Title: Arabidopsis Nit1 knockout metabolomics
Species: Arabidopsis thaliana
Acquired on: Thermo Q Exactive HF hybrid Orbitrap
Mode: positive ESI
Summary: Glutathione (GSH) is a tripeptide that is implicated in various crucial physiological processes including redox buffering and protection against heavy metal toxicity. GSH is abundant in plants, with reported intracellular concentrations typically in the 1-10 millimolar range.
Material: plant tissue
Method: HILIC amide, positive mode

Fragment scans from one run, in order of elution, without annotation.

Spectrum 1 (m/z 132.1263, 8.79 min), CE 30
115.1064; 37
114.1029; 3
98.0794; 6
73.0842; 100
72.0809; 54
61.0591; 10
61.0530; 10
60.0559; 44

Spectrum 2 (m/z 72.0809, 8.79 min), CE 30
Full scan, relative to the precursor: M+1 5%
72.0809; 100
55.0546; 1

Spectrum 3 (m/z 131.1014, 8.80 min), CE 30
114.1027; 28
97.0760; 5
72.0809; 100
60.0559; 35

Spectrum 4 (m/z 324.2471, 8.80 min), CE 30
131.1292; 100
114.1027; 6
72.0809; 7
60.0559; 7

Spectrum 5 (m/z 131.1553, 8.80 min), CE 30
114.1027; 29
97.0762; 5
72.0809; 100
60.0559; 39

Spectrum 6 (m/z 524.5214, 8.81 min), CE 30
408.4505; 62
274.0540; 64
260.7796; 63
171.0297; 61
131.1293; 100

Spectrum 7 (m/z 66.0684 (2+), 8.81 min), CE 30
114.1028; 71
97.0761; 10
86.0714; 100
73.0636; 8
72.0809; 49
72.0558; 72
60.0560; 32
56.0498; 4
55.0546; 98
55.0295; 10

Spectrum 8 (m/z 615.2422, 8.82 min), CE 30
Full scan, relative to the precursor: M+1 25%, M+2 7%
131.1292; 100
114.1027; 10
72.0809; 14
60.0559; 10

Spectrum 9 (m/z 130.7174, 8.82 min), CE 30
114.1027; 28
97.0760; 5
72.0809; 100
60.0559; 38

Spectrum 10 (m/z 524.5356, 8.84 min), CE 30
458.0016; 15
353.4010; 12
277.7313; 13
275.0748; 13
131.1289; 100

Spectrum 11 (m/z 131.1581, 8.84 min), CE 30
114.1027; 28
97.0758; 6
72.0809; 100
60.0559; 37

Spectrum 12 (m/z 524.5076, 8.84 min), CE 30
249.9430; 11
249.3669; 11
216.4190; 36
131.1295; 100
106.8434; 11
91.6386; 11
89.4480; 12
74.6255; 10
65.8421; 10
65.7179; 11

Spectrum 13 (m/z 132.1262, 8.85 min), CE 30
115.1066; 33
98.0794; 7
73.0842; 100
72.0809; 52
61.0592; 9
61.0529; 11
60.0559; 45

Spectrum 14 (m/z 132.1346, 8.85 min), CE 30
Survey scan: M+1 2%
132.1336; 20
115.1065; 37
98.0797; 6
73.0842; 100
72.0809; 49
61.0593; 8
61.0532; 9
60.0559; 42

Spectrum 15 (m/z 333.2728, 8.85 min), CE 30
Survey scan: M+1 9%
203.1505; 100
158.1288; 2
131.1294; 8
116.0714; 3
88.0871; 3
70.0653; 4

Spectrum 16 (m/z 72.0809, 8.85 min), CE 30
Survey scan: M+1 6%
72.0809; 100
55.0546; 1

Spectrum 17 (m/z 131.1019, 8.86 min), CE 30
114.1027; 28
97.0762; 6
72.0809; 100
60.0559; 38

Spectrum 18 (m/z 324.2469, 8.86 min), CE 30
131.1292; 100
114.1027; 6
72.0809; 6
60.0559; 6

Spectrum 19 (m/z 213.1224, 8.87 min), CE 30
213.1248; 94
158.0282; 71
141.0007; 100
127.0825; 58

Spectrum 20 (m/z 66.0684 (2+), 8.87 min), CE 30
114.1027; 72
97.0762; 10
86.0713; 100
73.0635; 8
72.0809; 54
72.0557; 71
60.0559; 35
56.0499; 4
55.0546; 95
55.0294; 7

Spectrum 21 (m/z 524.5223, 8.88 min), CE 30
216.1227; 63
216.0997; 24
139.1404; 11
131.1294; 100

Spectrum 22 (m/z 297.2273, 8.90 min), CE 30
131.1292; 100
114.1027; 6
72.0810; 8
60.0559; 6

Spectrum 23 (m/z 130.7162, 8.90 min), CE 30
114.1026; 31
97.0762; 5
72.0809; 100
60.0559; 40

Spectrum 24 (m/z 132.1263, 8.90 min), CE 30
115.1064; 35
98.0795; 4
73.0842; 100
72.0809; 57
61.0594; 10
61.0530; 12
60.0559; 43

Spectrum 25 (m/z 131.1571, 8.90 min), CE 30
114.1027; 32
97.0760; 7
72.0809; 100
60.0559; 37

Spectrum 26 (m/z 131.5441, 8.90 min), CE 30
114.1026; 33
72.0809; 100
60.0559; 35

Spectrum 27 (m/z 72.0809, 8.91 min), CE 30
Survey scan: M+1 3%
72.0809; 100
55.0546; 2

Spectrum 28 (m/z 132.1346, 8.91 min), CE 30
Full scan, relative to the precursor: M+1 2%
132.1332; 22
115.1065; 34
98.0796; 3
73.0841; 100
72.0809; 56
61.0593; 9
61.0529; 8
60.0559; 45

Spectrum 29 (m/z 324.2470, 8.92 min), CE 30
304.2165; 4
215.1952; 23
131.1293; 100
114.1028; 4
85.9669; 3
72.0809; 5
63.0104; 3

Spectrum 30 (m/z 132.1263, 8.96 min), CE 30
115.1066; 40
98.0794; 4
73.0842; 100
72.0809; 59
61.0593; 9
61.0529; 10
61.0110; 10
60.0559; 49

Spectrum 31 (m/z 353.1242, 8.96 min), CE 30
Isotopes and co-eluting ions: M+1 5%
317.1343; 4
269.1135; 4
208.0605; 4
184.0735; 100
174.0763; 5
125.0000; 2
86.0965; 5

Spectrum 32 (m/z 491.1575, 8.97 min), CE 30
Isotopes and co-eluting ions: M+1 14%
184.0735; 100
124.9996; 2
86.0965; 6

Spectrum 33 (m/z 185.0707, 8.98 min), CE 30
126.0033; 27
124.9999; 42
87.0998; 100
86.0965; 4
61.0844; 14
60.0810; 10

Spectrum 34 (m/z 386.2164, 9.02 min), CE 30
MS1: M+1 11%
386.2142; 2
203.1505; 53
184.0735; 100
86.0965; 4

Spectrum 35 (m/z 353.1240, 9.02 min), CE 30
184.0735; 100
124.9999; 2
86.0964; 4

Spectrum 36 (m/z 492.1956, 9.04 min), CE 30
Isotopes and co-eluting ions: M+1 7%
184.0735; 100
125.0000; 3
86.0965; 5

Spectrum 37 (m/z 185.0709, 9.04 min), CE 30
126.0033; 27
124.9999; 40
105.1105; 2
87.0998; 100
86.0965; 4
61.0844; 14
60.0811; 10

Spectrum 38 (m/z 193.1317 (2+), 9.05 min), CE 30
229.1545; 16
193.1317; 100
175.1191; 4
149.5974; 16
124.0756; 5
112.0871; 7
70.0653; 17
60.0811; 5
59.0733; 5
58.0654; 4

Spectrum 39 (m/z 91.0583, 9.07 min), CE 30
91.0583; 100
73.0477; 8

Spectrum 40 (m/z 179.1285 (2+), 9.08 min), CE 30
340.2232; 24
229.1546; 50
228.1709; 64
179.1286; 68
152.0707; 23
147.6125; 48
92.0783; 13
85.0649; 23
84.0809; 100
67.0544; 16

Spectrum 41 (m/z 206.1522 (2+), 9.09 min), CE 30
241.1545; 5
214.8513; 1
206.1521; 100
184.1573; 3
160.0800; 2
146.9818; 3
131.0538; 3
130.0503; 2
84.0809; 6
58.0654; 1

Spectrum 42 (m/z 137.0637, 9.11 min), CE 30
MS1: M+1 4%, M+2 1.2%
137.0626; 6
119.0530; 9
91.0582; 100
77.0425; 5
76.0363; 34
75.0300; 93
59.9716; 4

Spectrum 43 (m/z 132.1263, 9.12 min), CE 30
115.1064; 35
114.1025; 2
98.0793; 5
73.0842; 100
72.0809; 53
61.0593; 9
61.0528; 7
60.0559; 42

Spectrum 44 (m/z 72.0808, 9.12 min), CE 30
72.0809; 100
55.0546; 1

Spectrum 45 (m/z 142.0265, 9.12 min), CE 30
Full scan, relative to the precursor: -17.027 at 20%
124.0868; 89
79.9550; 67
73.9203; 74
70.0652; 100

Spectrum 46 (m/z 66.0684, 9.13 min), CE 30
60.0559; 38
59.3118; 5
55.0546; 100
55.0294; 8

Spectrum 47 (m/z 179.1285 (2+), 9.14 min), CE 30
340.2236; 24
229.1545; 48
228.1708; 61
179.1286; 59
152.0708; 21
147.6126; 45
92.0782; 12
85.0649; 23
84.0809; 100
67.0544; 17

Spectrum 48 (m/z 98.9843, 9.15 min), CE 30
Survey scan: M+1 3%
99.0555; 1
98.9843; 100

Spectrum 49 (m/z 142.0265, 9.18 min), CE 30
96.0446; 71
70.0652; 100
68.0504; 56

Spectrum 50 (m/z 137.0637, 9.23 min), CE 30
137.0626; 8
119.0530; 9
91.0582; 100
76.0364; 11
75.0300; 86
68.9465; 4

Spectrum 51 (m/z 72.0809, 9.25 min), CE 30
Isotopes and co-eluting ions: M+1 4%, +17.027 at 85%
72.0808; 100
55.0546; 1

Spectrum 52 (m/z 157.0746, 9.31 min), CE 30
111.0751; 100
110.0715; 24
96.0637; 6

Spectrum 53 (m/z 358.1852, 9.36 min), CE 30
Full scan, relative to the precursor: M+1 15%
358.1854; 2
184.0735; 100
175.1192; 7
86.0965; 3

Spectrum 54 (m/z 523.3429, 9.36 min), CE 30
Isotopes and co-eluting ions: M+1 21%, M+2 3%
349.2310; 3
175.1191; 100

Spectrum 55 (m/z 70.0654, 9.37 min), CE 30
70.0653; 100
68.0497; 2

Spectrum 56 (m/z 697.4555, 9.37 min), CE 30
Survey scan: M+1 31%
349.2308; 22
175.1190; 100

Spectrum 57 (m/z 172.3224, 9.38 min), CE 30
107.4435; 100
97.6958; 93
76.5190; 86
72.1859; 95
56.5327; 86

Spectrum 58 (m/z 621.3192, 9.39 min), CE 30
349.2308; 11
175.1190; 100

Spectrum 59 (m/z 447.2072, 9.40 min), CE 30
175.1192; 100
116.0706; 2
60.0559; 3

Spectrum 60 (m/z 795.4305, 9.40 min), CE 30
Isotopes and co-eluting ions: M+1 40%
523.3415; 2
349.2309; 38
175.1191; 100
